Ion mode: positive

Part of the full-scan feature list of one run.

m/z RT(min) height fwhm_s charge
298.079 10.20 7.1e0 12 -
135.971 10.22 2.4e1 71 -
153.127 10.22 2.3e1 10 -
130.966 10.22 1.9e1 5 -
162.993 10.22 1.7e1 11 -
242.882 10.22 1.0e1 13 -
136.121 10.24 1.5e1 8 -
121.101 10.24 1.4e1 17 -
288.253 10.24 7.1e0 6 -
154.967 10.25 2.6e1 15 -
417.178 10.25 1.7e1 10 -
199.178 10.25 7.2e0 13 -
313.904 10.27 1.6e1 5 -
116.974 10.27 8.1e0 9 -
259.854 10.27 7.1e0 14 -
308.878 10.27 6.1e0 7 -
142.964 10.29 2.3e1 9 -
112.518 10.29 8.1e0 13 -
107.083 10.31 1.6e1 7 -
149.129 10.31 1.0e1 5 -
341.270 10.31 9.1e0 6 -
516.266 10.31 6.1e0 8 -
189.930 10.32 1.4e1 7 -
156.990 10.32 1.2e1 7 -
179.070 10.32 9.1e0 6 -
146.948 10.32 6.1e0 8 -
128.953 10.34 2.4e1 24 -
119.957 10.34 1.7e1 5 -
109.969 10.34 1.5e1 7 -
265.871 10.36 2.3e1 8 -
111.970 10.36 1.5e1 16 -
297.085 10.37 1.7e1 9 -
350.258 10.37 1.4e1 9 -
133.929 10.37 8.4e0 7 -
389.814 10.37 8.1e0 8 -
124.961 10.39 1.8e1 19 -
110.979 10.39 1.4e1 15 -
102.961 10.39 1.0e1 9 -
244.880 10.39 1.0e1 9 -
172.983 10.41 6.1e0 8 -
185.923 10.42 2.3e1 26 -
185.985 10.42 1.9e1 7 -
153.964 10.42 1.5e1 9 -
281.050 10.42 1.4e1 5 -
103.966 10.42 1.2e1 8 -
179.074 10.42 8.1e0 8 -
101.072 10.44 2.0e1 7 -
260.891 10.44 1.2e1 5 -
147.938 10.46 2.3e1 6 -
108.963 10.46 2.2e1 16 -
116.970 10.46 1.4e1 10 -
291.889 10.46 1.4e1 10 -
223.989 10.46 1.3e1 11 -
125.964 10.48 2.4e1 8 -
153.128 10.48 1.2e1 16 -
106.515 10.48 6.1e0 5 -
306.897 10.49 1.3e1 11 -
108.907 10.49 7.1e0 7 -
278.901 10.49 5.1e0 7 -
306.891 10.53 1.8e1 9 -
258.879 10.53 1.7e1 6 -
181.926 10.54 2.4e1 28 -
111.520 10.56 2.4e1 9 -
130.967 10.56 2.0e1 20 -
101.069 10.56 1.9e1 7 -
267.895 10.56 1.3e1 6 -
300.846 10.56 8.1e0 9 -
486.698 10.56 4.1e0 9 -
155.966 10.58 8.7e0 6 -
154.966 10.59 2.7e1 33 -
183.963 10.59 7.1e0 7 -
178.993 10.61 2.1e1 21 -
259.902 10.61 7.0e0 4 -
179.987 10.61 6.1e0 8 -
293.879 10.63 1.6e1 13 -
142.961 10.63 1.5e1 15 -
174.959 10.63 1.1e1 12 -
105.962 10.63 7.8e0 8 -
257.867 10.63 5.1e0 7 -
146.985 10.63 4.1e0 11 -
100.960 10.65 2.4e1 8 -
313.901 10.65 2.1e1 21 -
118.960 10.65 9.5e0 16 -
101.074 10.66 2.2e1 11 -
100.118 10.66 7.9e0 12 -
149.022 10.68 9.2e0 13 -
111.970 10.68 8.1e0 4 -
365.791 10.68 4.1e0 7 -
202.420 10.68 4.1e0 11 -
252.857 10.70 1.1e1 15 -
155.969 10.70 1.0e1 9 -
188.973 10.70 9.1e0 6 -
110.019 10.70 8.1e0 8 -
201.010 10.70 6.1e0 8 -
116.952 10.70 5.5e0 9 -
245.883 10.71 2.5e1 14 -
142.992 10.71 2.3e1 12 -
284.905 10.71 1.5e1 12 -
159.969 10.71 1.3e1 9 -
413.794 10.71 7.1e0 6 -
